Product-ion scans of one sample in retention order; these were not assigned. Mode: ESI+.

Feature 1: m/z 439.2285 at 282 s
Ion m/z	Relative intensity
439.232	100
437.244	19
437.185	14
429.692	9
359.148	9
309.181	9
296.143	9
289.149	10
281.141	9
267.121	9
264.112	10
245.065	9
229.137	9
211.096	16
204.081	10
196.111	14
195.105	16
109.100	11

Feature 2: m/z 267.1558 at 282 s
Ion m/z	Relative intensity
257.095	46
251.162	57
251.011	46
249.144	51
245.079	47
237.099	52
235.081	47
223.131	100
221.117	48
214.133	54
201.030	62
195.087	52
177.082	50
166.133	54
166.079	55
155.105	48
115.043	62
85.069	47

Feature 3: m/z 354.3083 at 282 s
Ion m/z	Relative intensity
354.312	100
352.272	12
326.203	10
320.254	27
311.307	27
302.246	17
295.260	10
294.277	15
293.218	12
289.881	10
248.096	10
241.065	12
198.204	11
179.106	11
164.108	11
139.086	11
95.088	13
95.047	10

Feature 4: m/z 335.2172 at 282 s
Ion m/z	Relative intensity
335.219	100
333.326	20
333.201	36
327.138	22
325.661	19
315.148	20
306.186	20
289.079	19
275.167	18
265.174	19
233.089	20
233.083	19
233.074	20
189.129	20
171.103	20
123.116	19
111.069	22
99.135	21

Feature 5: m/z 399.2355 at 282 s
Ion m/z	Relative intensity
399.236	100
397.227	37
382.691	32
371.668	33
245.068	35
241.106	31
237.031	31
227.128	75
211.129	68
210.196	31
189.114	52
187.095	30
183.131	31
171.043	36
123.074	31
109.029	32
107.088	34
91.048	30

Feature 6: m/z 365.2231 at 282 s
Ion m/z	Relative intensity
365.227	100
363.298	20
363.261	27
363.247	16
363.176	34
346.219	15
345.240	15
335.222	15
333.245	15
318.123	18
253.110	16
233.110	19
227.130	15
198.115	16
148.128	16
112.984	15
97.101	17
95.047	16

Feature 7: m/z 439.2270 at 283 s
Ion m/z	Relative intensity
439.228	100
437.305	10
437.249	39
437.207	13
423.242	13
419.292	13
408.107	10
394.057	11
271.170	12
270.113	9
266.117	9
245.129	9
236.128	14
212.108	10
211.091	12
171.104	9
162.067	9
109.100	9

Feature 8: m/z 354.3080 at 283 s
Ion m/z	Relative intensity
354.308	100
325.154	14
320.256	29
313.081	16
305.135	14
290.125	14
282.277	18
264.134	17
248.247	14
237.209	16
198.185	15
195.037	15
179.180	22
175.150	16
167.105	39
128.110	14
107.082	14
97.101	15

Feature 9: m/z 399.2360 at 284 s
Ion m/z	Relative intensity
399.231	100
397.258	30
397.186	28
377.682	28
369.155	28
363.221	30
362.210	31
309.671	29
277.214	40
211.094	38
192.094	28
189.773	30
189.110	39
183.029	29
167.102	34
125.096	28
123.114	32
119.084	30

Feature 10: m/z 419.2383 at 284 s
Ion m/z	Relative intensity
419.241	100
417.213	17
402.174	11
401.164	12
399.246	17
389.221	13
376.686	12
306.083	16
302.077	12
270.064	12
258.114	15
253.064	12
251.033	12
247.072	12
245.141	22
233.112	37
227.131	34
200.162	12

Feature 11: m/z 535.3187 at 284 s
Ion m/z	Relative intensity
535.323	100
533.361	22
533.300	63
532.308	16
532.258	17
518.324	12
515.295	14
486.182	15
460.324	14
447.263	19
433.255	16
391.210	22
375.237	14
293.222	13
277.174	15
247.126	20
207.096	14
193.125	12

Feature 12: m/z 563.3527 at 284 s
Ion m/z	Relative intensity
563.352	100
561.337	48
560.258	14
509.998	11
505.314	11
437.256	11
418.261	13
371.144	18
336.086	12
233.092	10
217.084	15
216.244	10
177.123	12
177.053	19
167.063	10
155.097	11
149.060	10
85.028	9

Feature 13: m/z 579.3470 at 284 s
Ion m/z	Relative intensity
579.341	98
577.334	100
559.329	19
463.262	25
428.762	22
381.167	22
379.219	33
369.217	23
338.172	20
285.103	20
279.176	24
272.194	22
238.065	20
233.081	21
177.055	24
147.072	20
135.082	22
127.040	24

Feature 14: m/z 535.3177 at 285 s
Ion m/z	Relative intensity
533.303	100
532.359	23
464.519	24
454.247	28
425.126	43
418.226	24
350.228	27
317.187	23
307.145	23
287.174	24
254.114	26
223.176	23
210.075	24
209.151	23
184.071	90
169.120	30
104.105	24
89.056	24

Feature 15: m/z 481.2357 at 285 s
Ion m/z	Relative intensity
479.290	39
446.283	20
442.293	18
425.119	100
410.087	25
401.074	18
395.074	19
349.156	17
317.176	19
302.790	17
279.140	16
267.121	18
239.163	16
187.147	16
165.093	21
131.081	17
109.096	16
93.072	21

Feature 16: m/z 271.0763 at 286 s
Ion m/z	Relative intensity
269.077	42
267.708	40
257.076	43
253.041	80
252.051	100
251.038	68
248.064	81
247.226	39
245.046	41
243.126	86
242.049	51
235.212	39
233.037	64
225.116	66
224.031	41
215.127	39
212.033	39
204.010	39

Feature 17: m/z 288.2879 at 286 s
Ion m/z	Relative intensity
288.288	100
281.155	6
253.192	6
238.173	7
236.022	9
235.204	7
211.060	6
189.088	7
189.063	8
184.072	7
171.100	7
159.114	6
138.062	6
137.065	8
131.083	7
106.086	19
95.085	8
88.078	7

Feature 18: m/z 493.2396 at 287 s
Ion m/z	Relative intensity
493.243	100
491.259	18
463.052	11
432.231	12
426.111	14
425.121	17
410.097	19
395.070	18
374.090	15
311.185	11
284.099	13
253.096	11
249.105	19
245.137	11
245.015	13
187.150	11
181.077	11
125.067	16

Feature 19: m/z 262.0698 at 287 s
Ion m/z	Relative intensity
252.056	88
248.064	49
242.044	53
240.107	55
234.047	47
233.043	100
224.051	49
224.029	60
222.045	48
219.042	50
204.019	48
203.025	48
198.073	47
192.019	48
177.008	47
176.014	58
167.007	49
141.069	53

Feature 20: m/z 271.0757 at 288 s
Ion m/z	Relative intensity
269.170	86
261.086	35
258.098	44
252.054	79
249.104	36
245.060	35
243.025	34
235.204	44
233.039	100
224.131	32
224.030	33
223.130	57
215.029	35
208.210	32
181.012	36
177.000	35
165.022	32
154.038	37

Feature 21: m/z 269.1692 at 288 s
Ion m/z	Relative intensity
269.170	100
261.043	17
252.058	34
251.039	20
248.115	18
243.041	19
241.059	23
233.039	35
226.180	17
224.039	17
223.167	30
223.132	50
209.046	17
206.023	37
173.053	19
151.113	19
111.966	19
99.080	20

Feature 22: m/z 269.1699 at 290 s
Ion m/z	Relative intensity
269.174	67
267.159	76
255.089	82
253.185	68
250.110	92
249.104	72
233.053	100
224.027	78
223.135	67
190.077	85
189.132	65
174.980	83
143.112	79
138.022	82
137.098	81
127.076	71
121.063	76
105.069	87

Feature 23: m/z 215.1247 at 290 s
Ion m/z	Relative intensity
197.119	20
195.107	29
188.066	13
187.921	13
185.024	13
175.088	24
175.009	17
174.144	18
164.057	22
142.047	22
123.066	16
106.063	7
105.055	100

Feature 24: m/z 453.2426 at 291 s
Ion m/z	Relative intensity
451.293	26
451.275	100
451.251	25
450.281	21
440.122	22
431.176	22
405.229	21
376.183	21
319.232	21
296.122	22
245.143	21
226.117	23
207.097	23
204.146	21
203.084	23
129.085	24
125.047	23
123.038	25

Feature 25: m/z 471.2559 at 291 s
Ion m/z	Relative intensity
469.745	36
469.292	72
469.241	45
455.357	35
454.262	62
453.250	91
433.249	35
284.155	52
245.142	37
235.142	36
228.133	33
227.129	100
211.140	31
211.083	34
209.120	45
171.102	37
155.117	33
125.095	71

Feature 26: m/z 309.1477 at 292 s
Ion m/z	Relative intensity
309.147	100
282.167	6
281.164	10
277.122	6
269.132	9
267.098	10
260.116	9
249.109	8
236.080	7
235.073	21
179.083	9
162.068	13
161.057	13
160.084	7
133.063	10
121.062	6
107.047	9
83.083	6

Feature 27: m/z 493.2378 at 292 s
Ion m/z	Relative intensity
493.242	100
491.286	23
491.236	24
490.306	18
478.311	20
473.206	19
441.381	17
432.164	20
428.309	18
411.370	21
400.265	22
394.200	17
351.175	18
335.131	20
294.238	29
221.114	19
187.120	21
170.089	19

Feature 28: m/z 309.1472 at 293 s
Ion m/z	Relative intensity
309.150	100
307.175	8
290.178	7
267.101	9
253.077	8
252.087	12
235.073	10
229.084	6
214.117	6
207.079	6
203.141	6
183.073	8
178.078	6
171.072	6
163.077	7
162.066	19
161.061	14
147.041	7

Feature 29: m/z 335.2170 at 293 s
Ion m/z	Relative intensity
335.221	100
333.179	14
307.137	12
305.108	11
304.114	10
295.239	13
277.195	12
275.200	11
261.103	15
211.097	11
209.041	10
204.075	10
193.119	11
169.075	10
167.107	11
153.128	10
111.121	10
105.018	13

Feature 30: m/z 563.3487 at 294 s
Ion m/z	Relative intensity
563.347	100
561.336	46
560.819	9
559.731	10
543.321	13
419.251	10
409.227	12
356.157	12
291.259	9
291.188	11
249.142	13
235.134	10
233.153	9
227.160	9
224.093	11
212.128	9
177.085	10
109.104	9

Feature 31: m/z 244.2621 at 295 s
Ion m/z	Relative intensity
244.263	100
227.127	9
211.124	7
211.069	8
201.144	8
201.098	7
189.121	8
187.101	9
183.140	7
177.061	7
171.105	8
157.991	7
126.093	6
111.128	6
111.084	8
109.060	8
108.088	6
93.070	9

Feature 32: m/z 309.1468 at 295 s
Ion m/z	Relative intensity
309.148	100
298.155	20
292.844	20
255.035	17
247.045	18
207.146	17
197.105	18
185.027	16
177.122	27
169.096	16
162.063	16
161.057	23
147.043	16
137.061	17
119.080	16
107.087	18
103.052	19
92.058	16

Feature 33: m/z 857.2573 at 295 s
Ion m/z	Relative intensity
857.264	13
854.498	6
853.554	5
774.198	5
456.136	12
455.131	57
440.112	9
440.107	8
427.134	10
426.122	19
425.121	100
423.243	13
422.263	8
421.259	7
421.226	8
410.087	7
396.076	7
395.072	21

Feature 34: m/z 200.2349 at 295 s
Ion m/z	Relative intensity
200.236	100
197.044	9
188.093	12
185.095	11
180.186	8
169.099	13
160.952	11
159.076	11
153.964	9
137.056	9

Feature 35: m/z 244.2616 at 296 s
Ion m/z	Relative intensity
244.265	100
232.094	24
227.181	20
227.157	21
227.133	22
227.061	11
225.128	16
224.123	20
222.107	19
213.115	13
212.102	20
203.002	11
201.141	20
176.870	14
175.006	16
152.059	30
106.926	19
95.094	21

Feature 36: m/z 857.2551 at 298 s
Ion m/z	Relative intensity
456.136	30
455.130	62
440.109	14
427.239	12
427.115	11
426.121	16
426.084	20
425.251	20
425.218	18
425.122	100
423.286	12
423.236	14
421.227	12
410.101	12
395.073	23
283.157	12
261.148	12
237.114	11

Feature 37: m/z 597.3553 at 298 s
Ion m/z	Relative intensity
597.361	100
595.403	19
595.392	13
595.345	43
595.315	28
559.264	14
485.218	14
437.219	19
410.182	17
409.187	30
287.147	13
227.132	27
199.133	13
199.091	14
197.074	13
126.096	14
119.054	15
97.097	16

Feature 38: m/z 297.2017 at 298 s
Ion m/z	Relative intensity
297.204	100
295.238	45
284.123	55
279.233	65
276.135	53
266.137	54
255.051	45
248.050	46
243.211	68
243.088	46
238.093	47
233.016	54
215.005	45
210.015	46
153.086	50
151.145	46
141.057	45
135.116	92

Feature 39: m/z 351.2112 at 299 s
Ion m/z	Relative intensity
351.213	100
349.194	26
342.163	14
332.230	11
331.291	11
323.126	11
310.085	13
291.156	11
233.126	17
219.121	13
215.089	12
212.038	14
207.109	11
195.098	12
181.093	16
142.940	11
138.048	13
121.097	13

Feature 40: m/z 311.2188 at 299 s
Ion m/z	Relative intensity
311.220	100
309.209	32
303.143	41
302.150	30
293.212	97
281.151	42
275.205	64
265.186	30
262.935	38
217.152	38
201.047	30
198.033	38
163.116	35
151.110	34
149.130	31
138.106	35
123.041	31
99.046	31

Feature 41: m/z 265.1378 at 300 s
Ion m/z	Relative intensity
265.139	100
253.090	15
252.097	13
251.055	16
247.204	15
247.044	13
241.112	19
236.122	15
234.099	15
229.082	12
207.152	12
191.022	12
181.122	15
172.101	14
167.109	16
153.020	12
143.102	15
99.040	14

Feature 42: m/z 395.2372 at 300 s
Ion m/z	Relative intensity
395.238	100
393.233	63
386.141	21
357.179	23
341.133	18
339.195	21
320.178	20
293.179	21
265.138	19
253.112	18
228.052	18
209.147	20
209.121	19
197.049	19
189.132	22
177.161	18
154.117	22
139.104	18

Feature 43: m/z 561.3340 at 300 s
Ion m/z	Relative intensity
559.318	100
559.282	38
543.313	37
507.501	27
447.265	28
445.253	43
401.215	55
387.233	32
377.222	35
374.235	45
373.224	40
293.139	36
291.157	33
249.157	45
230.247	31
214.110	40
213.108	44
171.103	43

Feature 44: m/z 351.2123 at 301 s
Ion m/z	Relative intensity
349.232	60
349.194	100
344.202	70
333.236	67
322.158	65
307.200	60
289.211	66
267.955	61
253.106	58
228.202	61
213.036	58
207.077	59
177.016	87
163.118	58
160.825	83
153.096	81
137.093	61
109.029	60

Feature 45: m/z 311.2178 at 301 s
Ion m/z	Relative intensity
302.180	57
300.205	79
300.156	64
299.164	58
277.221	54
253.185	60
228.082	57
220.095	59
207.083	58
187.163	57
153.094	57
139.078	55
135.115	100
126.093	55
125.093	55
123.114	59
119.052	55
95.084	63

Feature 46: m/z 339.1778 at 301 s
Ion m/z	Relative intensity
339.176	79
337.203	100
337.087	33
319.125	27
303.150	26
284.169	28
264.147	29
240.195	27
237.118	26
228.100	27
209.058	26
180.095	34
167.107	30
163.115	26
137.095	28
125.094	26
119.084	27
86.096	30

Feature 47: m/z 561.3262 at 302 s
Ion m/z	Relative intensity
559.341	100
544.314	36
543.315	93
525.304	28
401.212	48
387.249	32
373.222	92
355.207	57
277.143	32
245.141	36
231.249	32
230.247	81
227.129	49
176.098	27
172.104	40
171.101	50
158.086	29
111.081	32

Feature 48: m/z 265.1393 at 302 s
Ion m/z	Relative intensity
265.140	100
237.044	71
235.093	54
227.043	52
226.114	50
226.048	57
215.057	48
211.034	61
199.125	59
187.074	70
184.018	50
183.032	51
177.002	44
172.062	42
143.111	59
137.107	51
133.103	45
113.056	46

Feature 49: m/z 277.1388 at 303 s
Ion m/z	Relative intensity
267.053	97
265.164	100
265.067	77
261.172	86
253.065	76
239.070	73
237.022	73
227.053	77
226.051	84
213.118	92
211.213	83
204.030	93
200.050	75
193.096	92
192.003	73
186.111	82
139.988	76
139.078	73

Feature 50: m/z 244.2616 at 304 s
Ion m/z	Relative intensity
244.263	100
237.047	15
233.059	14
231.061	9
227.029	12
223.116	14
218.030	16
209.185	9
206.082	15
200.021	14
197.150	10
197.018	15
195.037	9
179.060	10
153.140	13
150.092	14
148.053	12
90.976	12

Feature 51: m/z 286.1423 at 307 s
Ion m/z	Relative intensity
268.226	48
253.119	72
252.094	49
251.049	48
221.111	45
213.045	46
202.059	51
201.049	100
193.118	44
191.179	50
176.135	49
161.075	57
158.108	50
156.075	50
153.131	50
135.050	57
111.115	50
83.051	61

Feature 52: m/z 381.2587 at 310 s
Ion m/z	Relative intensity
381.262	100
379.241	7
379.206	12
358.199	7
352.657	6
332.695	8
332.187	7
310.127	6
307.137	8
281.095	9
251.121	7
250.110	7
245.146	7
206.013	7
155.106	6
141.098	8
109.104	7
88.958	8

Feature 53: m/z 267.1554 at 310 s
Ion m/z	Relative intensity
264.147	75
264.125	61
258.133	70
254.136	68
246.263	71
246.066	90
231.124	100
227.067	77
217.152	80
207.106	85
199.057	65
191.099	65
165.127	63
153.096	61
146.074	77
127.112	65
100.049	67
95.091	62

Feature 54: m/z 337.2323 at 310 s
Ion m/z	Relative intensity
337.234	100
335.660	18
334.163	15
318.152	16
294.115	16
290.163	21
277.204	15
271.098	17
264.209	16
262.133	18
253.191	17
249.198	17
235.013	18
223.119	16
184.086	16
156.063	17
140.108	17
129.054	18

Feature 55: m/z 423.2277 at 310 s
Ion m/z	Relative intensity
423.230	100
421.290	11
421.249	30
407.327	13
375.222	12
374.159	12
366.202	13
363.173	11
351.145	12
293.119	13
261.144	14
254.145	12
252.113	14
245.268	13
207.157	12
182.104	12
109.100	12
95.088	11

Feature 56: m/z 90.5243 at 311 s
Ion m/z	Relative intensity
89.022	19
88.022	100
87.957	16
80.017	10
79.019	70
78.999	20

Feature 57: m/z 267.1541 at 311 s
Ion m/z	Relative intensity
267.158	100
255.127	36
254.145	41
249.214	30
249.185	33
248.106	33
245.056	32
227.127	28
219.045	30
205.146	47
173.021	36
167.071	31
151.110	32
135.112	36
113.098	41
111.044	30
97.066	29
79.108	30

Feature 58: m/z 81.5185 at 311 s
Ion m/z	Relative intensity
79.018	100

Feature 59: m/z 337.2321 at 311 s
Ion m/z	Relative intensity
337.234	100
335.663	22
335.256	15
335.220	63
326.164	16
319.229	16
307.144	14
305.139	21
293.266	15
289.099	22
265.141	17
253.160	15
249.101	15
244.209	16
205.123	16
187.084	14
125.101	20
123.081	15

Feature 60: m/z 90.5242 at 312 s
Ion m/z	Relative intensity
90.527	31
88.201	11
88.021	100
81.637	9
79.800	44
79.021	32

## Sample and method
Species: Homo sapiens
Acquired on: maXis
Material: hand skin swab
Extract: ethanol-water (1:1)
Time: 4 months after first collection (Time2)
Method: maXis Impact, ESI positive
Title: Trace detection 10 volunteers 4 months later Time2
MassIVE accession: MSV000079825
